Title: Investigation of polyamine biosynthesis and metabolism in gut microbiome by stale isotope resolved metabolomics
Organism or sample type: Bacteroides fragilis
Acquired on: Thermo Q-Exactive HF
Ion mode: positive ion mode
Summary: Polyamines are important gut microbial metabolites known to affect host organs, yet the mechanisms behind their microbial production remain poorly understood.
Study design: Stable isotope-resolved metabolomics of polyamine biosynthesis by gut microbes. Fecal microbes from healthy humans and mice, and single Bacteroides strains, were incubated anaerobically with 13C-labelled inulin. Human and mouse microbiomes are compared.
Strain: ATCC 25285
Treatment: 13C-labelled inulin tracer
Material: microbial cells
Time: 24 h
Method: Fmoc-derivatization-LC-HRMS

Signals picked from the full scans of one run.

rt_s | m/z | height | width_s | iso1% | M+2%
1014 | 143.032 | 8.4e5 | 4 | - | -
1014 | 167.963 | 1.2e6 | 18 | - | -
1014 | 105.963 | 9.2e5 | 17 | - | -
1014 | 109.479 | 8.0e5 | 8 | - | -
1015 | 127.989 | 5.1e6 | 7 | - | -
1015 | 182.902 | 4.9e6 | 28 | - | -
1015 | 208.955 | 3.8e6 | 16 | - | -
1015 | 215.993 | 2.0e6 | 14 | 14 | 18
1015 | 116.015 | 1.9e6 | 13 | - | -
1016 | 121.958 | 2.4e6 | 15 | - | -
1016 | 123.955 | 1.4e6 | 20 | - | -
1017 | 113.964 | 5.7e6 | 5 | - | -
1017 | 109.979 | 4.4e6 | 13 | - | -
1017 | 255.937 | 3.0e6 | 19 | - | -
1017 | 98.471 | 2.6e6 | 22 | - | -
1017 | 179.061 | 2.5e6 | 17 | - | -
1017 | 257.934 | 1.9e6 | 19 | - | -
1017 | 118.484 | 1.6e6 | 20 | - | -
1017 | 107.476 | 1.3e6 | 5 | - | -
1017 | 117.484 | 8.9e5 | 16 | - | -
1017 | 138.998 | 1.4e6 | 13 | - | -
1017 | 138.497 | 1.1e6 | 16 | - | -
1017 | 109.479 | 9.1e5 | 2 | - | -
1018 | 259.933 | 1.1e6 | 17 | - | -
1018 | 83.039 | 1.0e6 | 2 | - | -
1018 | 143.033 | 8.0e5 | 8 | - | -
1018 | 117.984 | 1.0e6 | 19 | - | -
1018 | 136.995 | 1.0e6 | 19 | - | -
1018 | 121.966 | 8.6e5 | 54 | - | -
1019 | 103.956 | 1.4e6 | 30 | - | -
1019 | 104.009 | 1.2e6 | 10 | - | -
1019 | 110.020 | 5.7e6 | 13 | - | -
1019 | 235.993 | 1.6e6 | 16 | - | -
1019 | 83.038 | 1.3e6 | 12 | - | -
1020 | 263.988 | 1.1e6 | 18 | - | -
1020 | 181.903 | 1.0e6 | 22 | - | -
1020 | 162.054 | 9.7e5 | 18 | - | -
1020 | 200.033 | 8.2e5 | 27 | - | -
1020 | 88.024 | 2.3e6 | 6 | - | -
1020 | 154.908 | 1.8e6 | 35 | - | -
1021 | 127.490 | 1.2e6 | 22 | - | -
1021 | 144.037 | 1.4e6 | 19 | - | -
1021 | 173.030 | 1.3e6 | 26 | - | -
1023 | 106.992 | 5.8e6 | 6 | - | -
1023 | 155.900 | 1.1e6 | 26 | - | -
1024 | 84.960 | 7.4e6 | 7 | - | -
1024 | 179.990 | 2.8e6 | 42 | - | -
1024 | 122.019 | 2.3e6 | 27 | - | -
1024 | 104.009 | 1.1e6 | 2 | - | -
1024 | 103.017 | 1.1e6 | 39 | - | -
1024 | 127.989 | 5.2e6 | 5 | - | -
1024 | 103.508 | 3.8e6 | 11 | - | -
1024 | 138.034 | 2.2e6 | 40 | - | -
1024 | 196.998 | 1.9e6 | 23 | - | -
1024 | 121.958 | 1.8e6 | 26 | - | -
1024 | 116.977 | 1.6e6 | 28 | - | -
1024 | 132.004 | 1.4e6 | 30 | - | -
1024 | 150.014 | 1.2e6 | 36 | - | -
1026 | 97.992 | 3.8e6 | 3 | - | -
1026 | 201.082 | 1.1e6 | 23 | - | -
1026 | 221.017 | 1.1e6 | 25 | - | -
1026 | 127.045 | 9.2e5 | 24 | - | -
1026 | 196.962 | 8.3e5 | 23 | - | -
1026 | 250.956 | 1.5e6 | 36 | - | -
1026 | 328.946 | 1.1e6 | 29 | - | -
1026 | 224.128 | 1.1e6 | 36 | - | -
1027 | 110.020 | 5.2e6 | 7 | - | -
1027 | 101.079 | 1.9e6 | 27 | - | -
1027 | 143.033 | 1.1e6 | 10 | - | -
1027 | 104.009 | 8.9e5 | 4 | - | -
1027 | 157.995 | 8.4e5 | 10 | - | -
1028 | 162.996 | 1.1e6 | 19 | - | -
1028 | 171.035 | 5.1e6 | 28 | - | -
1028 | 97.992 | 3.1e6 | 4 | - | -
1028 | 89.507 | 1.5e6 | 5 | - | -
1028 | 148.502 | 1.4e6 | 5 | - | -
1028 | 160.007 | 1.1e6 | 43 | - | -
1028 | 111.541 | 9.4e5 | 6 | - | -
1029 | 171.993 | 1.8e6 | 28 | - | -
1029 | 102.536 | 1.3e6 | 3 | - | -
1029 | 198.001 | 6.7e6 | 64 | - | -
1029 | 207.985 | 2.2e6 | 182 | - | -
1030 | 113.964 | 8.5e6 | 4 | - | -
1030 | 172.001 | 2.3e6 | 34 | - | -
1030 | 130.967 | 1.7e6 | 40 | - | -
1031 | 173.910 | 1.2e6 | 38 | - | -
1032 | 118.087 | 2.0e6 | 32 | - | -
1033 | 182.985 | 2.8e6 | 46 | - | -
1033 | 143.044 | 1.9e6 | 4 | - | -
1033 | 88.024 | 1.4e6 | 3 | - | -
1033 | 143.048 | 8.5e5 | 9 | - | -
1034 | 82.538 | 5.0e6 | 18 | - | -
1034 | 247.943 | 2.6e6 | 49 | - | -
1034 | 144.037 | 1.0e6 | 10 | - | -
1034 | 143.046 | 9.6e5 | 19 | - | -
1034 | 154.990 | 5.7e6 | 24 | 5 | -
1034 | 121.027 | 1.5e6 | 60 | - | -
1034 | 97.515 | 1.3e6 | 42 | - | -
1034 | 128.951 | 9.8e5 | 35 | - | -
1035 | 106.992 | 3.8e6 | 2 | - | -
1035 | 97.992 | 2.4e6 | 10 | - | -
1035 | 143.033 | 8.3e5 | 10 | - | -
1035 | 103.508 | 2.6e6 | 13 | - | -
1035 | 242.932 | 1.1e6 | 36 | - | -
1035 | 109.023 | 7.8e5 | 5 | - | -
1036 | 102.510 | 4.1e6 | 4 | - | -
1036 | 99.014 | 1.4e6 | 35 | - | -
1036 | 89.507 | 1.3e6 | 22 | - | -
1036 | 148.977 | 8.4e5 | 100 | - | -
1036 | 88.024 | 1.3e6 | 4 | - | -
1037 | 97.008 | 1.3e6 | 12 | - | -
1037 | 111.969 | 8.7e5 | 43 | - | -
1037 | 125.986 | 8.6e6 | 6 | - | -
1037 | 157.995 | 7.7e5 | 13 | - | -
1039 | 161.050 | 6.8e6 | 8 | - | -
1039 | 110.020 | 5.7e6 | 8 | - | -
1040 | 127.989 | 2.7e6 | 9 | - | -
1041 | 102.510 | 3.3e6 | 11 | - | -
1041 | 101.079 | 1.9e6 | 26 | - | -
1041 | 104.009 | 7.7e5 | 10 | - | -
1041 | 122.019 | 1.9e6 | 11 | - | -
1041 | 97.008 | 1.4e6 | 3 | - | -
1042 | 89.466 | 2.1e6 | 17 | - | -
1042 | 131.974 | 1.4e6 | 55 | - | -
1042 | 125.003 | 1.3e6 | 91 | - | -
1042 | 158.961 | 2.2e6 | 178 | - | -
1044 | 116.977 | 1.3e6 | 19 | - | -
1044 | 88.024 | 1.0e6 | 7 | - | -
1045 | 141.959 | 3.0e6 | 73 | 4 | -
1046 | 106.992 | 4.5e6 | 21 | - | -
1046 | 159.969 | 1.2e6 | 69 | - | -
1049 | 125.986 | 7.2e6 | 4 | - | -
1050 | 110.020 | 3.6e6 | 3 | - | -
1052 | 99.532 | 7.5e6 | 2 | - | -
1052 | 125.986 | 6.3e6 | 3 | - | -
1054 | 122.019 | 1.4e6 | 3 | - | -
1056 | 97.008 | 2.0e6 | 14 | 6 | -
1057 | 84.960 | 3.8e6 | 9 | - | -
1057 | 139.982 | 1.4e6 | 69 | - | -
1058 | 90.526 | 8.6e6 | 7 | - | -
1058 | 125.986 | 5.4e6 | 3 | - | -
1059 | 125.987 | 5.0e6 | 4 | - | -
1060 | 130.967 | 1.4e6 | 11 | - | -
1061 | 122.019 | 1.1e6 | 40 | - | -
1061 | 162.998 | 1.0e6 | 156 | - | -
1061 | 89.466 | 9.0e5 | 9 | - | -
1062 | 82.538 | 2.4e6 | 47 | - | -
1062 | 90.526 | 8.5e6 | 5 | - | -
1062 | 111.039 | 1.0e6 | 9 | - | -
1065 | 78.998 | 2.7e6 | 3 | - | -
1067 | 84.960 | 3.5e6 | 9 | - | -
1068 | 90.526 | 5.2e6 | 3 | - | -
1069 | 97.008 | 2.4e6 | 10 | - | -
1074 | 90.526 | 7.1e6 | 5 | - | -
1074 | 99.532 | 5.2e6 | 9 | - | -
1074 | 110.020 | 1.7e6 | 9 | - | -
1074 | 101.080 | 1.6e6 | 4 | - | -
1076 | 78.998 | 2.7e6 | 4 | - | -
1078 | 78.998 | 3.0e6 | 15 | - | -
1079 | 125.986 | 4.1e6 | 5 | - | -
1079 | 84.960 | 3.6e6 | 2 | - | -
1081 | 125.986 | 4.6e6 | 6 | - | -
1081 | 90.526 | 4.6e6 | 7 | - | -
1083 | 84.960 | 3.3e6 | 11 | - | -
1084 | 148.019 | 6.3e6 | 6 | - | -
1084 | 101.079 | 1.9e6 | 14 | 5 | -
1084 | 130.967 | 1.2e6 | 8 | - | -
1084 | 98.512 | 6.8e6 | 11 | - | -
1087 | 84.960 | 3.3e6 | 5 | 2 | -
1087 | 106.992 | 2.6e6 | 9 | - | -
1088 | 88.024 | 8.5e5 | 4 | - | -
1089 | 97.008 | 2.8e6 | 3 | - | -
1089 | 130.967 | 1.1e6 | 5 | - | -
1090 | 106.992 | 2.3e6 | 5 | - | -
1091 | 130.967 | 1.0e6 | 51 | - | -
1092 | 148.019 | 6.2e6 | 15 | - | -
1092 | 90.526 | 4.6e6 | 7 | - | -
1092 | 99.532 | 4.4e6 | 8 | - | -
1092 | 125.986 | 4.4e6 | 7 | - | -
1093 | 97.008 | 2.8e6 | 5 | - | -
1094 | 98.512 | 5.4e6 | 2 | - | -
1094 | 84.960 | 3.6e6 | 5 | - | -
1094 | 106.992 | 2.9e6 | 6 | - | -
1095 | 116.035 | 1.1e6 | 33 | - | -
1097 | 78.998 | 2.7e6 | 4 | - | -
1098 | 84.960 | 3.2e6 | 5 | - | -
1098 | 78.998 | 3.0e6 | 8 | - | -
1099 | 121.065 | 1.3e6 | 105 | - | -
1099 | 125.986 | 3.9e6 | 9 | - | -
1099 | 101.079 | 1.8e6 | 13 | 3 | -
1101 | 106.992 | 2.7e6 | 6 | - | -
1103 | 125.986 | 4.1e6 | 2 | - | -
1104 | 148.019 | 5.8e6 | 9 | - | -
1104 | 90.526 | 4.3e6 | 6 | - | -
1105 | 116.034 | 1.0e6 | 4 | - | -
1106 | 84.960 | 3.6e6 | 7 | - | -
1106 | 98.512 | 4.6e6 | 5 | - | -
1106 | 82.538 | 1.9e6 | 4 | - | -
1109 | 84.960 | 3.5e6 | 7 | - | -
1109 | 116.035 | 8.6e5 | 4 | - | -
1111 | 116.035 | 1.0e6 | 12 | - | -
1112 | 106.992 | 2.6e6 | 14 | - | -
1114 | 148.019 | 5.4e6 | 5 | - | -
1116 | 125.986 | 4.2e6 | 13 | - | -
1118 | 90.526 | 5.9e6 | 14 | - | -
1118 | 148.019 | 5.7e6 | 3 | - | -
1118 | 99.532 | 5.0e6 | 8 | - | -
1118 | 98.512 | 4.7e6 | 5 | - | -
1118 | 125.986 | 4.4e6 | 9 | - | -
1118 | 82.538 | 2.2e6 | 22 | - | -
1119 | 98.512 | 4.1e6 | 3 | - | -
1121 | 84.960 | 3.4e6 | 7 | - | -
1121 | 106.992 | 2.6e6 | 7 | - | -
1122 | 78.998 | 2.7e6 | 4 | - | -
1122 | 101.079 | 1.7e6 | 8 | - | -
1123 | 106.992 | 2.6e6 | 10 | - | -
1124 | 98.512 | 3.9e6 | 4 | - | -
1124 | 84.960 | 3.1e6 | 2 | - | -
1124 | 97.008 | 2.7e6 | 5 | - | -
1124 | 88.024 | 9.7e5 | 47 | - | -
1127 | 90.526 | 5.3e6 | 12 | - | -
1127 | 99.532 | 4.6e6 | 17 | - | -
1127 | 84.960 | 3.4e6 | 7 | - | -
1127 | 78.998 | 2.6e6 | 3 | - | -
1127 | 148.019 | 5.8e6 | 39 | - | -
1127 | 98.512 | 4.1e6 | 8 | - | -
1127 | 121.065 | 1.2e6 | 18 | - | -
1129 | 78.998 | 2.6e6 | 5 | - | -
1132 | 106.993 | 1.9e6 | 5 | - | -
1132 | 84.960 | 3.2e6 | 7 | - | -
1132 | 97.008 | 2.7e6 | 9 | - | -
1135 | 98.512 | 3.6e6 | 2 | - | -
1135 | 84.960 | 3.3e6 | 3 | - | -
1137 | 130.159 | 1.8e6 | 11 | - | -
1138 | 98.512 | 3.7e6 | 11 | - | -
1138 | 84.960 | 3.5e6 | 7 | - | -
1139 | 78.998 | 2.4e6 | 3 | - | -
1141 | 125.003 | 9.6e5 | 28 | - | -
1141 | 88.024 | 8.7e5 | 5 | - | -
1142 | 90.526 | 5.0e6 | 6 | - | -
1142 | 99.532 | 4.5e6 | 13 | - | -
1142 | 125.986 | 4.4e6 | 4 | - | -
1142 | 97.008 | 2.8e6 | 10 | - | -
1142 | 82.538 | 1.9e6 | 13 | - | -
1142 | 139.982 | 1.4e6 | 87 | - | -
1143 | 78.998 | 2.7e6 | 8 | - | -
1144 | 84.960 | 3.4e6 | 5 | - | -
1145 | 97.008 | 1.6e6 | 5 | - | -
1146 | 125.986 | 3.9e6 | 3 | - | -
1147 | 101.079 | 1.7e6 | 5 | - | -
1148 | 78.998 | 2.5e6 | 2 | - | -
1149 | 98.512 | 3.3e6 | 4 | - | -
1150 | 78.998 | 2.4e6 | 5 | - | -
1152 | 125.986 | 3.8e6 | 5 | - | -
1155 | 125.986 | 3.9e6 | 4 | - | -
1155 | 99.532 | 3.6e6 | 6 | - | -
1155 | 97.008 | 2.6e6 | 6 | 3 | 9
1155 | 78.998 | 2.5e6 | 3 | - | -
1157 | 98.512 | 3.3e6 | 6 | - | -
1157 | 84.960 | 3.5e6 | 8 | - | -
1158 | 78.998 | 2.7e6 | 8 | - | -
1158 | 97.008 | 2.5e6 | 3 | - | -
1158 | 101.079 | 1.8e6 | 13 | - | -
1162 | 148.019 | 5.4e6 | 6 | - | -
1162 | 90.526 | 4.7e6 | 17 | - | -
1162 | 125.986 | 4.1e6 | 9 | - | -
1162 | 99.532 | 3.9e6 | 8 | - | -
1162 | 84.960 | 3.5e6 | 4 | 2 | -
1162 | 82.538 | 2.2e6 | 28 | - | -
1162 | 121.065 | 1.1e6 | 45 | - | -
1162 | 97.008 | 2.9e6 | 10 | - | -
1162 | 130.159 | 1.9e6 | 24 | - | -
1164 | 84.960 | 3.4e6 | 3 | - | -
1164 | 106.992 | 2.6e6 | 4 | - | -
1165 | 101.079 | 1.8e6 | 6 | - | -
1165 | 88.024 | 9.3e5 | 44 | - | -
1166 | 99.532 | 2.9e6 | 4 | - | -
1166 | 84.960 | 3.1e6 | 4 | 2 | -
1168 | 113.964 | 2.5e6 | 3 | - | -
1170 | 99.532 | 3.9e6 | 6 | - | -
1171 | 78.998 | 2.5e6 | 7 | - | -
1171 | 106.992 | 2.4e6 | 7 | - | -
1171 | 101.080 | 1.7e6 | 2 | - | -
1172 | 84.960 | 3.4e6 | 6 | - | -
1172 | 125.003 | 8.7e5 | 40 | - | -
1172 | 125.986 | 3.9e6 | 15 | - | -
1172 | 97.008 | 2.5e6 | 3 | - | -
1173 | 148.019 | 5.2e6 | 11 | - | -
1176 | 90.526 | 4.6e6 | 15 | - | -
1176 | 97.008 | 2.7e6 | 9 | - | -
1176 | 101.079 | 1.7e6 | 2 | - | -
1176 | 78.998 | 2.4e6 | 5 | - | -
1177 | 113.964 | 2.8e6 | 12 | - | -
1177 | 106.992 | 2.4e6 | 7 | - | -
1178 | 101.079 | 1.6e6 | 6 | - | -
1181 | 78.998 | 2.3e6 | 2 | - | -
1181 | 99.532 | 4.2e6 | 10 | - | -
1183 | 84.960 | 3.5e6 | 12 | - | -
1183 | 106.992 | 2.5e6 | 7 | - | -
1184 | 125.986 | 4.2e6 | 8 | - | -
1184 | 113.964 | 2.7e6 | 8 | - | -
1184 | 101.079 | 1.8e6 | 10 | - | -
1187 | 98.512 | 2.8e6 | 8 | - | -
1187 | 130.967 | 8.5e5 | 31 | - | -
1188 | 148.019 | 5.2e6 | 18 | - | -
1188 | 90.526 | 4.9e6 | 5 | - | -
1188 | 99.532 | 4.8e6 | 4 | - | -
1188 | 97.008 | 2.6e6 | 5 | - | -
1188 | 78.998 | 2.4e6 | 10 | - | -
1188 | 82.538 | 2.1e6 | 25 | - | -
1188 | 79.018 | 1.2e6 | 24 | - | -
1189 | 90.526 | 5.3e6 | 5 | - | -
1189 | 127.989 | 8.2e5 | 43 | - | -
1190 | 97.008 | 2.5e6 | 9 | - | -
1191 | 125.986 | 4.2e6 | 6 | - | -
1191 | 99.532 | 3.0e6 | 4 | - | -
1191 | 113.964 | 2.7e6 | 4 | - | -
1192 | 84.960 | 3.3e6 | 8 | - | -
1194 | 98.512 | 2.6e6 | 4 | - | -
1195 | 99.532 | 4.2e6 | 5 | - | -
1195 | 84.960 | 3.2e6 | 4 | - | -
1195 | 113.964 | 2.7e6 | 5 | - | -
1195 | 118.087 | 2.1e6 | 11 | - | -
1196 | 78.998 | 2.4e6 | 2 | - | -
1198 | 98.512 | 2.4e6 | 2 | - | -
